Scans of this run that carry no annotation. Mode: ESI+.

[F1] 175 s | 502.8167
501.259 / 7,
464.128 / 8,
459.130 / 18,
314.065 / 8,
313.060 / 67,
311.083 / 9,
296.054 / 18,
295.047 / 100,
291.040 / 7,
286.074 / 9,
285.066 / 23,
267.051 / 18,
249.047 / 10,
234.078 / 7,
233.077 / 31,
215.025 / 7,
188.104 / 7,
177.104 / 7,
166.098 / 8,
160.988 / 8,
133.083 / 7,
89.055 / 7

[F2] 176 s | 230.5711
225.062 / 9,
215.022 / 22,
207.053 / 20,
198.015 / 5,
197.010 / 15,
181.037 / 5,
179.000 / 21,
163.026 / 10,
160.988 / 15,
150.058 / 4,
149.056 / 16,
145.014 / 9,
106.032 / 8,
105.030 / 100

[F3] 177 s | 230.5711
225.061 / 12,
216.025 / 3,
215.020 / 29,
212.098 / 4,
211.081 / 3,
208.059 / 4,
207.051 / 25,
197.011 / 54,
181.037 / 13,
178.998 / 24,
163.027 / 15,
160.987 / 12,
150.061 / 14,
149.056 / 25,
145.015 / 9,
106.033 / 9,
105.030 / 100,
77.035 / 4

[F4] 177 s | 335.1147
285.063 / 3,
267.051 / 5,
231.071 / 7,
230.069 / 100,
207.052 / 3,
105.030 / 6

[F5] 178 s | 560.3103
560.311 / 100,
558.312 / 5,
557.840 / 6,
557.803 / 7,
557.294 / 10,
445.482 / 4,
421.157 / 4,
351.184 / 6,
349.205 / 4,
347.018 / 7,
320.121 / 4,
276.152 / 4,
272.301 / 4,
251.182 / 4,
249.054 / 4,
233.076 / 11,
232.127 / 8,
205.035 / 5,
167.086 / 4,
133.082 / 5,
130.084 / 4,
89.057 / 4

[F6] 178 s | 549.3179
339.106 / 3,
338.108 / 16,
337.105 / 100,
233.078 / 13

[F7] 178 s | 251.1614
251.160 / 100,
247.080 / 11,
234.036 / 4,
233.107 / 13,
228.070 / 8,
223.073 / 5,
210.117 / 6,
203.983 / 7,
195.070 / 8,
189.124 / 10,
89.058 / 6

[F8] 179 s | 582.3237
582.325 / 100,
580.650 / 2,
580.326 / 2,
579.823 / 5,
579.317 / 6,
579.274 / 3,
571.848 / 6,
571.334 / 9,
565.206 / 2,
520.305 / 3,
503.244 / 2,
421.149 / 4,
327.052 / 2,
219.134 / 2,
188.128 / 3,
188.101 / 3,
149.048 / 3,
144.077 / 4,
135.083 / 3,
133.083 / 3,
117.091 / 2,
89.056 / 4

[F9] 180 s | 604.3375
604.339 / 100,
602.364 / 13,
601.330 / 20,
601.279 / 6,
593.348 / 8,
585.357 / 7,
563.316 / 8,
494.039 / 5,
427.227 / 5,
418.121 / 6,
391.083 / 6,
309.197 / 7,
291.120 / 10,
243.150 / 14,
199.120 / 13,
188.108 / 9,
177.109 / 23,
155.095 / 13,
134.085 / 7,
133.083 / 29,
89.057 / 6,
87.045 / 5

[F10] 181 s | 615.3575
613.360 / 46,
613.295 / 61,
549.342 / 30,
448.655 / 35,
405.016 / 30,
338.090 / 29,
317.113 / 34,
309.186 / 53,
308.150 / 30,
300.113 / 43,
296.176 / 29,
283.166 / 98,
277.042 / 33,
276.932 / 35,
254.144 / 40,
232.129 / 48,
231.119 / 34,
213.092 / 30,
166.094 / 77,
133.082 / 100,
133.061 / 53,
89.056 / 61

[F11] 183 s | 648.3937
645.885 / 6,
645.001 / 4,
585.125 / 5,
580.533 / 4,
512.332 / 6,
418.934 / 6,
415.099 / 4,
368.213 / 4,
360.203 / 4,
349.097 / 4,
339.228 / 4,
338.112 / 5,
337.178 / 7,
337.105 / 100,
335.177 / 5,
328.845 / 4,
326.185 / 4,
287.055 / 4,
243.147 / 4,
176.102 / 4,
135.076 / 5,
89.056 / 4

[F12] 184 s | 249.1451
249.146 / 100,
225.050 / 4,
223.222 / 3,
222.936 / 6,
207.032 / 5,
206.022 / 6,
170.998 / 5,
150.007 / 7,
129.050 / 16,
124.985 / 3,
116.923 / 5

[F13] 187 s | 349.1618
349.165 / 100,
347.181 / 15,
347.107 / 9,
341.179 / 12,
338.673 / 12,
334.207 / 8,
328.193 / 7,
303.140 / 8,
300.048 / 9,
294.254 / 9,
292.133 / 9,
287.130 / 9,
274.928 / 8,
273.154 / 10,
252.105 / 7,
210.088 / 9,
167.065 / 7,
150.059 / 8,
149.061 / 12,
136.035 / 8,
120.972 / 7,
109.098 / 7

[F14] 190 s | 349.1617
349.164 / 100,
347.157 / 5,
339.009 / 5,
331.721 / 4,
315.689 / 4,
315.028 / 4,
300.070 / 4,
287.091 / 4,
281.817 / 4,
276.166 / 3,
271.120 / 5,
270.137 / 3,
263.120 / 3,
235.091 / 3,
230.897 / 4,
209.078 / 3,
208.026 / 5,
207.101 / 3,
181.045 / 4,
172.145 / 3,
88.948 / 4,
85.058 / 4

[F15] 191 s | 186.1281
186.128 / 27,
183.125 / 5,
181.130 / 9,
175.062 / 7,
167.106 / 4,
164.118 / 4,
163.114 / 100,
162.005 / 9,
147.096 / 8,
145.103 / 46,
143.964 / 6,
133.100 / 6,
133.026 / 6,
130.066 / 6,
128.947 / 5,
127.091 / 6,
123.926 / 4,
122.066 / 7,
109.099 / 10,
107.050 / 6,
85.043 / 4,
84.955 / 4

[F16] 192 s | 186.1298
186.131 / 14,
181.948 / 7,
181.124 / 23,
180.986 / 7,
174.971 / 7,
170.059 / 11,
166.929 / 5,
165.108 / 9,
163.113 / 100,
162.995 / 12,
151.069 / 6,
150.973 / 7,
146.100 / 8,
145.104 / 17,
139.975 / 10,
128.096 / 16,
127.091 / 21,
122.072 / 8,
111.115 / 9,
107.047 / 7,
99.061 / 7

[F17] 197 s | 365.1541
363.275 / 42,
363.213 / 100,
363.148 / 58,
341.796 / 40,
337.166 / 62,
321.232 / 57,
297.157 / 38,
296.202 / 55,
290.073 / 43,
261.145 / 42,
244.105 / 35,
238.010 / 43,
233.085 / 53,
227.109 / 45,
224.958 / 37,
223.086 / 40,
210.118 / 62,
181.051 / 53,
173.014 / 37,
149.091 / 35,
149.064 / 40,
138.064 / 35

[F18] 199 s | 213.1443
213.145 / 100,
197.082 / 8,
196.169 / 11,
196.132 / 6,
195.127 / 11,
193.097 / 9,
169.111 / 10,
150.061 / 20,
141.092 / 9,
135.100 / 8,
130.980 / 7,
105.035 / 8,
99.044 / 12,
94.069 / 7,
84.956 / 7

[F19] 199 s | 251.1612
251.163 / 100,
249.146 / 4,
228.167 / 6,
228.106 / 7,
223.028 / 4,
215.021 / 6,
207.142 / 4,
194.051 / 5,
182.057 / 6,
180.001 / 5,
157.067 / 7,
151.029 / 4,
137.961 / 6,
137.092 / 4,
135.115 / 4,
124.040 / 6,
119.039 / 9,
101.059 / 8,
95.042 / 6

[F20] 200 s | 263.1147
263.116 / 26,
261.109 / 100,
261.047 / 4,
249.106 / 5,
247.018 / 5,
241.093 / 13,
241.068 / 5,
217.970 / 4,
203.008 / 3,
200.095 / 8,
195.898 / 4,
159.005 / 3,
158.049 / 11,
158.005 / 6,
156.998 / 12,
141.088 / 4

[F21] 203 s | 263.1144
263.113 / 22,
261.109 / 100

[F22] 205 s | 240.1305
164.076 / 10,
163.074 / 100,
117.088 / 12,
105.030 / 28

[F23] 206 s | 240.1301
164.077 / 9,
163.074 / 100,
117.087 / 12,
105.030 / 25

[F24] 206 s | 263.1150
263.114 / 24,
261.110 / 100

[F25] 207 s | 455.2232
455.230 / 100,
435.239 / 6,
393.434 / 7,
381.184 / 7,
375.098 / 7,
334.013 / 6,
333.058 / 6,
324.252 / 9,
309.017 / 6,
298.161 / 6,
273.969 / 6,
267.118 / 12,
264.185 / 6,
264.153 / 9,
261.105 / 14,
260.952 / 6,
235.100 / 6,
215.215 / 7,
211.096 / 8,
194.965 / 6,
149.056 / 7,
91.051 / 6

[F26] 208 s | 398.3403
398.342 / 100,
396.378 / 1,
396.327 / 11,
396.281 / 1,
378.279 / 1,
367.992 / 1,
366.988 / 1,
350.219 / 1,
346.987 / 1,
337.109 / 1,
334.188 / 1,
334.165 / 1,
305.987 / 1,
296.096 / 1,
257.148 / 1,
183.138 / 1,
177.122 / 1,
167.065 / 1,
157.102 / 1,
148.959 / 1,
136.108 / 1,
125.095 / 1

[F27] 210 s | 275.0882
275.089 / 100,
273.167 / 5,
272.722 / 5,
263.158 / 4,
262.089 / 5,
253.146 / 8,
247.087 / 4,
242.010 / 9,
237.882 / 6,
235.126 / 7,
231.095 / 5,
221.154 / 6,
186.200 / 4,
166.087 / 8,
163.147 / 6,
157.083 / 6,
135.116 / 11,
133.100 / 6,
130.914 / 5,
126.972 / 5

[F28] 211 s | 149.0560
149.058 / 100,
137.022 / 7,
131.930 / 6,
105.029 / 53

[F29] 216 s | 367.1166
367.121 / 11,
365.185 / 9,
365.137 / 100,
345.117 / 5,
322.195 / 4,
309.980 / 4,
307.235 / 3,
304.984 / 4,
295.220 / 4,
290.888 / 4,
275.144 / 3,
271.086 / 4,
253.084 / 5,
251.090 / 4,
243.091 / 4,
235.071 / 3,
227.103 / 4,
191.053 / 4,
180.981 / 4,
149.127 / 4,
124.081 / 4,
99.049 / 4

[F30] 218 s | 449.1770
449.179 / 100,
447.267 / 4,
447.210 / 4,
433.332 / 6,
428.323 / 5,
407.057 / 6,
386.188 / 4,
378.241 / 5,
370.193 / 5,
352.211 / 4,
345.142 / 4,
333.093 / 11,
331.224 / 17,
327.131 / 4,
271.174 / 4,
261.217 / 5,
225.122 / 4,
205.088 / 5,
196.968 / 5,
177.128 / 4,
125.093 / 4,
95.080 / 4

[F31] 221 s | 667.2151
355.103 / 3,
354.100 / 25,
353.099 / 100,
338.109 / 6,
337.104 / 47

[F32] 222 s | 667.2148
665.434 / 4,
665.363 / 3,
592.370 / 4,
568.636 / 4,
564.145 / 3,
405.265 / 3,
378.412 / 5,
362.193 / 3,
357.155 / 3,
355.108 / 6,
354.104 / 15,
353.101 / 100,
339.128 / 3,
338.111 / 15,
337.104 / 61,
335.130 / 4,
296.995 / 3,
261.059 / 4,
142.960 / 4,
95.044 / 4

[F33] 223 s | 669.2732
669.277 / 32,
667.340 / 3,
653.421 / 3,
643.099 / 4,
610.276 / 5,
609.253 / 16,
596.692 / 3,
561.003 / 3,
549.218 / 7,
522.082 / 3,
475.097 / 3,
473.086 / 4,
471.209 / 4,
466.165 / 4,
354.101 / 15,
353.207 / 4,
353.098 / 75,
338.103 / 16,
337.106 / 100,
189.093 / 3,
161.041 / 3,
147.123 / 4

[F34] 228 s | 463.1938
463.196 / 100,
461.232 / 3,
448.655 / 4,
447.207 / 5,
397.147 / 3,
348.725 / 3,
348.136 / 4,
347.112 / 3,
331.206 / 4,
321.183 / 4,
312.115 / 4,
312.049 / 3,
310.183 / 3,
288.994 / 3,
269.169 / 4,
262.166 / 4,
244.087 / 3,
243.074 / 5,
239.022 / 4,
161.131 / 3,
139.999 / 3,
85.061 / 3

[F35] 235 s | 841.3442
841.349 / 100,
829.507 / 4,
782.311 / 5,
781.319 / 27,
756.100 / 5,
721.306 / 9,
661.298 / 5,
634.281 / 5,
624.165 / 4,
606.307 / 4,
602.272 / 7,
601.240 / 5,
572.677 / 5,
533.085 / 5,
531.222 / 5,
523.284 / 6,
401.240 / 5,
352.161 / 4,
344.213 / 6,
295.123 / 6,
236.132 / 5,
181.099 / 6

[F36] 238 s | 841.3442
841.346 / 100,
837.379 / 6,
814.092 / 6,
799.579 / 6,
798.959 / 6,
782.332 / 11,
781.325 / 13,
741.629 / 6,
721.349 / 6,
687.113 / 6,
666.312 / 6,
614.683 / 6,
604.600 / 6,
601.625 / 6,
547.208 / 6,
522.282 / 9,
519.261 / 8,
503.951 / 6,
473.781 / 9,
415.037 / 6,
394.214 / 6,
393.131 / 8

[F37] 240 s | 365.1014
365.102 / 100,
363.284 / 13,
363.225 / 18,
360.100 / 14,
343.134 / 13,
341.048 / 14,
334.181 / 12,
313.010 / 12,
311.112 / 10,
299.199 / 10,
288.869 / 15,
251.029 / 11,
241.078 / 26,
237.053 / 20,
235.132 / 15,
228.055 / 9,
225.139 / 9,
212.086 / 12,
207.014 / 11,
180.988 / 63,
162.978 / 20,
136.927 / 14

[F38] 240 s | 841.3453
841.347 / 100,
817.054 / 7,
785.357 / 12,
785.320 / 6,
781.325 / 6,
762.657 / 6,
737.028 / 8,
678.644 / 6,
675.604 / 6,
665.054 / 6,
661.322 / 9,
623.769 / 6,
606.302 / 5,
579.278 / 6,
535.320 / 6,
478.751 / 5,
437.203 / 7,
425.238 / 13,
403.209 / 5,
325.095 / 6,
123.077 / 7,
80.940 / 7

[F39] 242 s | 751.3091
748.492 / 3,
439.199 / 11,
438.201 / 31,
437.195 / 100,
337.102 / 5

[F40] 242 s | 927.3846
927.385 / 100,
876.379 / 5,
869.368 / 4,
868.363 / 13,
867.345 / 17,
807.339 / 8,
747.316 / 4,
742.360 / 4,
642.051 / 4,
527.830 / 4,
509.253 / 9,
506.001 / 4,
487.241 / 5,
476.948 / 5,
438.205 / 4,
437.187 / 5,
400.744 / 4,
353.189 / 4,
353.161 / 4,
222.136 / 4,
172.121 / 4,
99.077 / 4

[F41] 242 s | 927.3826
927.377 / 100,
900.140 / 4,
873.246 / 4,
868.369 / 4,
867.360 / 20,
818.146 / 4,
808.344 / 4,
807.343 / 4,
768.214 / 4,
767.417 / 5,
535.222 / 5,
447.225 / 4,
435.160 / 4,
388.126 / 4,
370.336 / 4,
370.133 / 3,
366.214 / 3,
357.199 / 4,
305.194 / 4,
193.102 / 6,
151.005 / 4,
147.082 / 3

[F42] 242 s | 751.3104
736.998 / 7,
702.121 / 9,
686.011 / 7,
672.057 / 7,
619.429 / 7,
539.803 / 8,
463.349 / 11,
462.732 / 10,
439.226 / 7,
439.173 / 7,
438.199 / 30,
437.193 / 100,
389.189 / 9,
381.116 / 14,
373.230 / 7,
337.112 / 9,
334.915 / 9,
326.115 / 7,
227.132 / 9,
173.094 / 9,
171.116 / 7,
121.094 / 10

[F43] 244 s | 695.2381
693.443 / 10,
693.318 / 4,
675.269 / 5,
671.331 / 4,
668.242 / 4,
585.235 / 4,
584.085 / 4,
576.053 / 4,
545.135 / 4,
510.228 / 4,
391.091 / 4,
385.180 / 7,
382.131 / 20,
381.133 / 100,
369.195 / 7,
337.101 / 17,
333.146 / 4,
323.176 / 4,
301.103 / 5,
259.080 / 4,
163.074 / 4,
124.078 / 4

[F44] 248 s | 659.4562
619.226 / 23,
618.718 / 3,
469.060 / 7,
447.254 / 3,
376.296 / 5,
375.279 / 5,
359.287 / 6,
358.280 / 31,
357.278 / 100,
355.264 / 7,
347.199 / 3,
345.202 / 3,
339.276 / 10,
338.264 / 3,
337.113 / 3,
276.202 / 4,
243.206 / 4,
221.150 / 5,
215.152 / 4,
175.135 / 4,
171.117 / 3,
167.116 / 4

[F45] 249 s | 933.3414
637.235 / 7,
621.228 / 10,
620.228 / 32,
619.225 / 100,
469.048 / 7,
451.034 / 3

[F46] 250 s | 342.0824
342.084 / 19,
340.118 / 7,
285.028 / 9,
284.030 / 13,
283.025 / 81,
281.029 / 6,
267.015 / 7,
265.014 / 21,
238.997 / 10,
220.992 / 3,
212.984 / 7,
200.977 / 5,
194.977 / 3,
182.969 / 7,
163.073 / 10,
150.062 / 8,
149.058 / 100,
106.030 / 8,
105.030 / 92

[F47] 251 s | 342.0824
342.082 / 13,
340.113 / 10,
306.048 / 4,
285.027 / 8,
284.027 / 16,
283.026 / 90,
281.029 / 6,
267.015 / 7,
265.016 / 20,
238.998 / 17,
212.983 / 7,
200.985 / 5,
194.980 / 3,
182.972 / 10,
150.063 / 12,
149.058 / 100,
106.034 / 8,
105.029 / 81

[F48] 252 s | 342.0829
342.080 / 17,
340.262 / 5,
340.113 / 9,
285.024 / 7,
284.030 / 25,
283.026 / 98,
269.142 / 6,
267.012 / 6,
266.021 / 5,
265.014 / 17,
239.003 / 13,
225.006 / 3,
220.993 / 16,
212.979 / 4,
193.090 / 6,
177.138 / 4,
163.074 / 37,
150.060 / 5,
149.057 / 100,
127.034 / 3,
106.034 / 6,
105.031 / 71

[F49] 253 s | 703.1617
703.163 / 14,
701.409 / 9,
682.305 / 8,
498.191 / 8,
411.053 / 12,
409.051 / 25,
408.061 / 53,
407.058 / 100,
391.250 / 8,
391.051 / 7,
389.046 / 19,
371.077 / 7,
365.140 / 10,
345.201 / 8,
337.119 / 19,
267.105 / 9,
267.052 / 12,
233.062 / 8,
229.128 / 8,
202.125 / 12,
178.997 / 7,
149.058 / 21

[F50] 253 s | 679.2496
677.448 / 12,
657.518 / 5,
591.671 / 5,
559.163 / 8,
537.298 / 6,
525.823 / 5,
427.082 / 5,
367.248 / 5,
367.153 / 7,
366.320 / 5,
366.139 / 25,
365.136 / 100,
364.255 / 5,
363.111 / 5,
338.104 / 16,
337.104 / 73,
318.133 / 7,
304.091 / 6,
265.103 / 5,
243.102 / 5,
168.100 / 6,
159.116 / 6

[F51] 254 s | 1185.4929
1185.497 / 100,
1181.170 / 4,
1173.734 / 6,
1157.946 / 3,
1126.467 / 7,
1125.487 / 9,
1048.978 / 3,
1033.404 / 4,
1016.947 / 3,
982.366 / 3,
963.525 / 3,
886.401 / 3,
829.411 / 3,
779.656 / 5,
771.053 / 4,
738.893 / 4,
652.993 / 4,
639.125 / 3,
592.988 / 4,
525.171 / 5,
499.131 / 5,
250.121 / 3

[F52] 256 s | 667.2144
353.100 / 10,
339.250 / 5,
338.108 / 26,
337.237 / 3,
337.104 / 100,
233.077 / 4

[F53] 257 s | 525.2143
525.212 / 100,
523.229 / 3,
504.411 / 3,
504.362 / 4,
489.366 / 4,
487.836 / 3,
481.221 / 5,
431.525 / 3,
429.738 / 4,
409.132 / 5,
393.814 / 4,
391.279 / 4,
372.228 / 4,
343.247 / 3,
321.229 / 3,
305.099 / 9,
263.064 / 3,
261.104 / 3,
215.042 / 4,
187.028 / 4,
105.028 / 4,
89.052 / 4

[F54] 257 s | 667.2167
665.427 / 9,
665.293 / 9,
661.414 / 7,
653.311 / 5,
648.372 / 6,
631.741 / 9,
612.455 / 7,
606.378 / 6,
528.143 / 5,
511.260 / 8,
468.203 / 6,
438.678 / 7,
353.226 / 9,
353.102 / 19,
338.108 / 21,
337.234 / 5,
337.103 / 100,
289.072 / 6,
269.184 / 6,
234.087 / 6,
233.078 / 8,
166.095 / 6

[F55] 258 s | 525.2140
525.209 / 100,
515.968 / 3,
507.188 / 4,
504.266 / 5,
481.535 / 3,
442.221 / 3,
412.093 / 3,
409.128 / 3,
404.263 / 3,
404.183 / 4,
403.162 / 5,
375.205 / 4,
338.279 / 3,
338.105 / 3,
305.100 / 6,
261.113 / 5,
252.148 / 4,
243.104 / 5,
235.123 / 4,
167.142 / 3,
157.054 / 3,
136.072 / 4

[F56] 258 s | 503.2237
503.219 / 13,
501.300 / 12,
501.199 / 8,
500.302 / 8,
492.817 / 9,
486.204 / 12,
485.210 / 100,
469.997 / 7,
410.191 / 10,
388.248 / 10,
382.186 / 58,
379.214 / 6,
335.099 / 7,
329.199 / 6,
323.136 / 8,
308.105 / 6,
258.157 / 6,
209.160 / 6,
163.076 / 18,
153.090 / 8,
117.085 / 17,
101.067 / 8

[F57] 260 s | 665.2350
663.435 / 4,
634.046 / 3,
623.031 / 3,
545.842 / 3,
437.126 / 3,
367.147 / 6,
365.141 / 4,
353.126 / 10,
352.123 / 16,
351.121 / 100,
338.106 / 14,
337.105 / 74,
335.125 / 4

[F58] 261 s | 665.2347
663.212 / 3,
662.386 / 4,
650.659 / 4,
455.184 / 4,
398.164 / 3,
357.147 / 4,
353.118 / 4,
352.125 / 28,
351.170 / 5,
351.122 / 100,
339.117 / 4,
338.109 / 19,
337.226 / 4,
337.104 / 90,
335.220 / 3,
327.182 / 3,
220.194 / 3,
155.104 / 5

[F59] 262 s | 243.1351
243.136 / 100,
177.980 / 9,
141.043 / 8

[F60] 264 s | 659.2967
657.338 / 7,
640.345 / 5,
627.210 / 6,
601.262 / 7,
569.913 / 6,
503.228 / 5,
497.157 / 5,
470.322 / 5,
450.193 / 5,
398.208 / 6,
375.686 / 5,
368.190 / 5,
363.147 / 5,
346.187 / 13,
345.180 / 100,
338.104 / 5,
337.104 / 18,
289.129 / 7,
287.100 / 5,
256.109 / 5,
197.135 / 6,
151.055 / 5

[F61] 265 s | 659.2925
629.032 / 7,
615.135 / 8,
542.136 / 11,
527.576 / 10,
516.725 / 7,
495.253 / 7,
427.287 / 10,
407.154 / 8,
389.058 / 11,
364.147 / 11,
346.187 / 18,
345.182 / 100,
338.101 / 10,
337.102 / 36,
312.190 / 7,
255.149 / 10,
232.133 / 10,
166.091 / 16,
133.086 / 8,
124.077 / 9,
101.017 / 7,
95.045 / 7

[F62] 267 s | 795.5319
793.445 / 52,
793.234 / 100,
735.819 / 57,
718.376 / 89,
704.925 / 57,
667.660 / 80,
624.248 / 54,
621.332 / 57,
615.763 / 63,
602.025 / 48,
573.347 / 67,
568.218 / 54,
567.608 / 72,
516.151 / 72,
463.037 / 48,
453.141 / 65,
391.085 / 52,
378.209 / 59,
317.063 / 52,
296.169 / 57,
295.229 / 54,
168.105 / 57

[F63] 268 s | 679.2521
366.137 / 17,
365.136 / 55,
339.111 / 5,
338.108 / 19,
337.105 / 100

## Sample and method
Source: Homo sapiens
Mass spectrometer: maXis
Sample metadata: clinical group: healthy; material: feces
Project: DrugMetabolism
Tags: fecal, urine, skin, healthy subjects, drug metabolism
